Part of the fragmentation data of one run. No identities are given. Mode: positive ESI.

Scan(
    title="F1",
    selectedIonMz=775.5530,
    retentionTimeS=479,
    peak_mz=[775.552, 772.609, 771.622, 277.888, 429.934, 433.269, 683.429, 514.776, 773.503, 773.624],
    h=[100, 6, 3, 3, 3, 3, 3, 3, 3, 3]
)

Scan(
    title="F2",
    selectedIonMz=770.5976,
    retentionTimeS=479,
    peak_mz=[770.598, 691.504, 133.085, 169.158, 177.107, 207.019, 376.158, 301.187, 359.227, 766.518],
    h=[100, 29, 27, 25, 21, 20, 19, 18, 18, 17]
)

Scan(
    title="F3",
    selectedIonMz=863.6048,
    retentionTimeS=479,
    peak_mz=[863.607, 859.686, 89.059, 860.657, 861.577, 229.142, 505.322, 821.047, 353.187, 306.920],
    h=[100, 11, 7, 7, 6, 5, 5, 5, 5, 5]
)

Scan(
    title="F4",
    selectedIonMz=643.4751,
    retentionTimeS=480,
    peak_mz=[643.476, 640.505, 623.497, 641.510, 640.433, 134.091, 358.918, 607.956, 623.432, 384.259],
    h=[100, 2, 2, 2, 1, 1, 1, 1, 1, 1]
)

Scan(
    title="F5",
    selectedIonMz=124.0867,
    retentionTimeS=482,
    peak_mz=[124.087, 111.845],
    h=[100, 6]
)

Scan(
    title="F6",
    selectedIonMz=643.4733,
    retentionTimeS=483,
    peak_mz=[643.478, 135.090, 304.799, 641.391, 422.354, 477.792, 87.046, 180.051, 111.084, 641.501],
    h=[100, 7, 7, 7, 6, 6, 6, 6, 6, 6]
)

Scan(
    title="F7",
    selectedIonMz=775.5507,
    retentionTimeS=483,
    peak_mz=[775.553, 410.210, 118.095, 363.058, 421.352, 685.259, 460.321, 437.225, 711.652, 756.693],
    h=[100, 13, 10, 10, 10, 9, 8, 8, 8, 8]
)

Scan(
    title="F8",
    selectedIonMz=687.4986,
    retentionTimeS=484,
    peak_mz=[687.500, 117.092, 560.429, 255.203, 271.154, 311.295, 639.471, 133.083, 175.134, 261.206],
    h=[100, 12, 4, 4, 4, 4, 4, 3, 3, 3]
)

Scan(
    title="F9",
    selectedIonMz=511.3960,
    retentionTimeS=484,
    peak_mz=[511.397, 447.520, 155.076, 226.213, 291.119, 171.065, 463.179, 296.132, 376.066, 508.502],
    h=[100, 6, 5, 4, 4, 4, 4, 4, 3, 3]
)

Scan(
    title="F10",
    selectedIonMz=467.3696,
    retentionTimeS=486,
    peak_mz=[467.372, 269.821, 422.710, 349.350, 433.402, 267.073, 302.831, 465.810, 374.923, 456.781],
    h=[100, 18, 7, 7, 6, 6, 6, 6, 4, 4]
)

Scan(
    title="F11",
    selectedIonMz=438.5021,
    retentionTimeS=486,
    peak_mz=[438.504, 270.325, 391.093, 240.237, 427.983, 261.135, 163.144, 417.257, 300.810, 387.756],
    h=[100, 20, 16, 15, 15, 14, 14, 10, 9, 9]
)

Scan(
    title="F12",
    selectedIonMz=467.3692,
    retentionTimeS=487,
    peak_mz=[467.369, 442.797, 193.774, 193.101, 397.046, 205.161, 423.275, 370.782, 303.944, 465.346],
    h=[100, 10, 9, 8, 8, 7, 7, 7, 6, 6]
)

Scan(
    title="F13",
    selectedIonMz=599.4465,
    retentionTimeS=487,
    peak_mz=[599.449, 580.365, 596.690, 582.502, 458.975, 579.478, 597.551, 367.029, 423.336, 373.163],
    h=[100, 5, 5, 5, 5, 4, 4, 4, 4, 4]
)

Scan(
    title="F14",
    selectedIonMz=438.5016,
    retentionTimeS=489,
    peak_mz=[438.503, 155.064, 380.839, 358.360, 393.096, 436.342],
    h=[100, 13, 12, 8, 8, 8]
)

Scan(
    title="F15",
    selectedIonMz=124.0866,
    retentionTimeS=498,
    peak_mz=[124.088, 124.121, 124.039, 123.089],
    h=[100, 18, 15, 13]
)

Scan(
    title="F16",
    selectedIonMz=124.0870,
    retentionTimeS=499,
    peak_mz=[124.087, 123.090, 124.035, 123.962, 123.838],
    h=[100, 10, 9, 7, 6]
)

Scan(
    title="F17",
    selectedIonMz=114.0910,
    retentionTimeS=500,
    peak_mz=[114.092, 96.082],
    h=[100, 23]
)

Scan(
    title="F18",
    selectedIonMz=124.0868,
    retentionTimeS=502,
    peak_mz=[124.087, 124.063, 124.038, 123.092],
    h=[100, 25, 24, 13]
)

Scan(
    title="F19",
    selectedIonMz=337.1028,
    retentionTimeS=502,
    peak_mz=[337.107, 111.118, 176.065, 128.105, 135.120, 151.150, 137.134, 155.180, 195.065, 184.063],
    h=[100, 36, 30, 27, 25, 24, 23, 23, 22, 20]
)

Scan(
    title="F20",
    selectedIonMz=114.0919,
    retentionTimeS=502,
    peak_mz=[114.092, 113.789, 114.123, 113.023],
    h=[100, 19, 19, 10]
)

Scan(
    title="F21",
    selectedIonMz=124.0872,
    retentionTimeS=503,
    peak_mz=[124.086, 100.945],
    h=[100, 9]
)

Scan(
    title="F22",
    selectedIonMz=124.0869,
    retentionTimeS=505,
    peak_mz=[124.086, 123.094, 124.064, 123.964, 124.035],
    h=[100, 11, 10, 9, 6]
)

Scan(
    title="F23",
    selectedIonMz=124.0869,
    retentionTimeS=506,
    peak_mz=[124.087, 123.094, 124.035],
    h=[100, 11, 7]
)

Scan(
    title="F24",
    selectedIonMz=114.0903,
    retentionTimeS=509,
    peak_mz=[114.090, 95.968],
    h=[100, 27]
)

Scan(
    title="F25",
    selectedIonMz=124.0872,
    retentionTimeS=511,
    peak_mz=[124.086, 124.035, 123.090, 123.457],
    h=[100, 26, 13, 7]
)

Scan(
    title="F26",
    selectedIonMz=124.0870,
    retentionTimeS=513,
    peak_mz=[124.087, 81.633],
    h=[100, 2]
)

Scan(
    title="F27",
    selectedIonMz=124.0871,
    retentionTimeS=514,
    peak_mz=[124.087, 123.959, 123.090, 124.037],
    h=[100, 12, 9, 6]
)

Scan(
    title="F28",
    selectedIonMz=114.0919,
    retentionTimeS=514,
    peak_mz=[114.091, 114.053],
    h=[100, 11]
)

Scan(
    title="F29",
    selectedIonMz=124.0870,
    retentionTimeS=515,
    peak_mz=[124.086, 92.016],
    h=[100, 2]
)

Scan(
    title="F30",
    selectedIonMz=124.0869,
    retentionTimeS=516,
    peak_mz=[124.087, 107.064],
    h=[100, 8]
)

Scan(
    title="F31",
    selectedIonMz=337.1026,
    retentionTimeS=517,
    peak_mz=[337.106, 318.322, 275.084, 310.206, 139.002, 177.055],
    h=[100, 20, 14, 13, 8, 7]
)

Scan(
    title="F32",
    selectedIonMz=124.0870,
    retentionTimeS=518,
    peak_mz=[124.087, 124.035, 123.092],
    h=[100, 14, 4]
)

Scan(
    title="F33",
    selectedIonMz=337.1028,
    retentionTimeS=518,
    peak_mz=[337.103, 322.324, 243.832, 321.306],
    h=[100, 20, 13, 13]
)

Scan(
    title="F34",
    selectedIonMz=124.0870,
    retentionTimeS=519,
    peak_mz=[124.087, 101.977],
    h=[100, 7]
)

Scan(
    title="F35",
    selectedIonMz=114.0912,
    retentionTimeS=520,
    peak_mz=[114.091, 113.096, 114.132, 114.196],
    h=[100, 25, 15, 8]
)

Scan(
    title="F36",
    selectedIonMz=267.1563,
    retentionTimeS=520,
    peak_mz=[267.157, 267.084, 266.177, 267.131, 266.219],
    h=[100, 20, 17, 17, 4]
)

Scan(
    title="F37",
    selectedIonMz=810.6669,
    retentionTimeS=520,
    peak_mz=[145.123, 146.131, 793.633, 289.238, 233.100, 433.355, 287.188, 289.204, 337.146, 502.061],
    h=[100, 38, 30, 27, 22, 20, 18, 18, 16, 16]
)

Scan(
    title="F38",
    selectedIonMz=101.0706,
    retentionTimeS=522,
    peak_mz=[101.071],
    h=[100]
)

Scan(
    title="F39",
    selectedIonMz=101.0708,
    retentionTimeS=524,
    peak_mz=[101.070, 100.510],
    h=[100, 25]
)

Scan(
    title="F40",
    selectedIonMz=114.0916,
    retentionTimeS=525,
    peak_mz=[114.090, 96.083],
    h=[100, 14]
)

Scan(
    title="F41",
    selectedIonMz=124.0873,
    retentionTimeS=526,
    peak_mz=[124.087, 107.060],
    h=[100, 12]
)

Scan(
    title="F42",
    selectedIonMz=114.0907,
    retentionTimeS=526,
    peak_mz=[114.092, 113.075, 114.059, 114.270],
    h=[100, 22, 22, 10]
)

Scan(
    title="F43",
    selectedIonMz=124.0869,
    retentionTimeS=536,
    peak_mz=[124.087, 123.092, 123.056, 124.039],
    h=[100, 12, 5, 3]
)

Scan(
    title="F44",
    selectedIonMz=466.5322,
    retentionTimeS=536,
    peak_mz=[466.534, 267.155, 329.207, 176.978, 258.205, 265.137, 199.209, 182.128, 389.130, 422.972],
    h=[100, 38, 25, 24, 19, 17, 16, 15, 15, 9]
)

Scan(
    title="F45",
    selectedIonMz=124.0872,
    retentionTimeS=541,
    peak_mz=[124.087, 88.013],
    h=[100, 3]
)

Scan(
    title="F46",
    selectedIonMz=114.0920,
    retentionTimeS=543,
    peak_mz=[114.091, 113.074],
    h=[100, 18]
)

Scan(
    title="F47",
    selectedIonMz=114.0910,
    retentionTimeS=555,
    peak_mz=[114.092, 114.029, 114.466],
    h=[100, 27, 16]
)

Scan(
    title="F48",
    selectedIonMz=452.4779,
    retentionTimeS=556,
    peak_mz=[452.482, 99.073, 228.232, 434.219, 270.944, 284.297, 287.137, 241.276, 450.102, 243.098],
    h=[100, 19, 16, 16, 14, 14, 14, 12, 12, 9]
)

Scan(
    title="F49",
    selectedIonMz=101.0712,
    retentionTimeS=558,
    peak_mz=[101.072],
    h=[100]
)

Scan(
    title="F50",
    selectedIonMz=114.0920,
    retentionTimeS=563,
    peak_mz=[114.092, 114.063],
    h=[100, 18]
)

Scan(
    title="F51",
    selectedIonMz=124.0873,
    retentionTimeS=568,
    peak_mz=[124.087, 83.043],
    h=[100, 4]
)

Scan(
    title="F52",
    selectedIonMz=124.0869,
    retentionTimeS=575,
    peak_mz=[124.087, 84.045],
    h=[100, 7]
)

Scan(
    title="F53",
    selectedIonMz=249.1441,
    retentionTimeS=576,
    peak_mz=[80.946, 243.303],
    h=[100, 25]
)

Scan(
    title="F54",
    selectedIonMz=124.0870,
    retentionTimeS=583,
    peak_mz=[124.087, 124.110, 123.093, 124.037, 124.055, 123.966],
    h=[100, 15, 14, 8, 5, 4]
)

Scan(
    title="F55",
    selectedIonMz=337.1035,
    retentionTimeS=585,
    peak_mz=[337.105, 101.061, 319.202, 162.805, 159.101, 82.950, 261.128, 335.239, 204.858, 335.206],
    h=[100, 17, 16, 15, 13, 12, 11, 11, 9, 9]
)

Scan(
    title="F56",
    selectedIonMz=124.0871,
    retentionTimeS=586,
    peak_mz=[124.086, 105.950],
    h=[100, 4]
)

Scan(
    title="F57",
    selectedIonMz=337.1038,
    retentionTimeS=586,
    peak_mz=[337.103, 267.159, 155.080, 165.049, 240.095, 101.055, 296.326, 222.064, 319.184, 132.936],
    h=[100, 29, 23, 23, 23, 18, 18, 17, 16, 5]
)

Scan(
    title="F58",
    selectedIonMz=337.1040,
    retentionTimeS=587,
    peak_mz=[337.105, 335.208, 191.904, 335.181, 292.152, 304.166, 151.099, 134.923],
    h=[100, 10, 9, 7, 5, 4, 4, 2]
)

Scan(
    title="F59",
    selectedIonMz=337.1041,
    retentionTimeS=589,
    peak_mz=[337.103, 335.170, 170.120, 278.144, 207.099, 335.214, 275.162, 308.912, 216.934, 268.151],
    h=[100, 20, 17, 15, 14, 13, 12, 10, 10, 7]
)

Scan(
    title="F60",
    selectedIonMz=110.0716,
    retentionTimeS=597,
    peak_mz=[110.070, 94.052],
    h=[100, 61]
)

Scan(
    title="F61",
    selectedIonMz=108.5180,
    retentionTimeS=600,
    peak_mz=[74.939, 86.008, 106.016, 97.010, 88.024, 99.008, 98.015, 88.004, 100.015, 78.999],
    h=[100, 100, 100, 89, 86, 86, 84, 75, 75, 68]
)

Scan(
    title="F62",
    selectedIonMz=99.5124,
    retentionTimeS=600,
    peak_mz=[97.009, 87.003, 88.022, 98.007, 74.903, 75.937, 94.949, 84.952, 96.985],
    h=[100, 65, 62, 57, 55, 52, 45, 37, 22]
)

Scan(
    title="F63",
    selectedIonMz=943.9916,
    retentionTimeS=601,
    peak_mz=[943.997, 144.991, 268.116, 532.577, 761.065, 621.926, 273.949, 376.224, 481.128, 667.144],
    h=[100, 35, 26, 24, 24, 23, 22, 21, 20, 19]
)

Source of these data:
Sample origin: Homo sapiens
Acquired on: maXis
Study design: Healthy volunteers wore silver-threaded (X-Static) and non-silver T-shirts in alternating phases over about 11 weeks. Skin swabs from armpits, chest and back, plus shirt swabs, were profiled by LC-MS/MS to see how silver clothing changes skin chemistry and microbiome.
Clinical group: healthy
Method: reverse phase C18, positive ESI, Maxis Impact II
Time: Week 9
Material: skin swab, chest
Title: Lululemon clothes study
Repository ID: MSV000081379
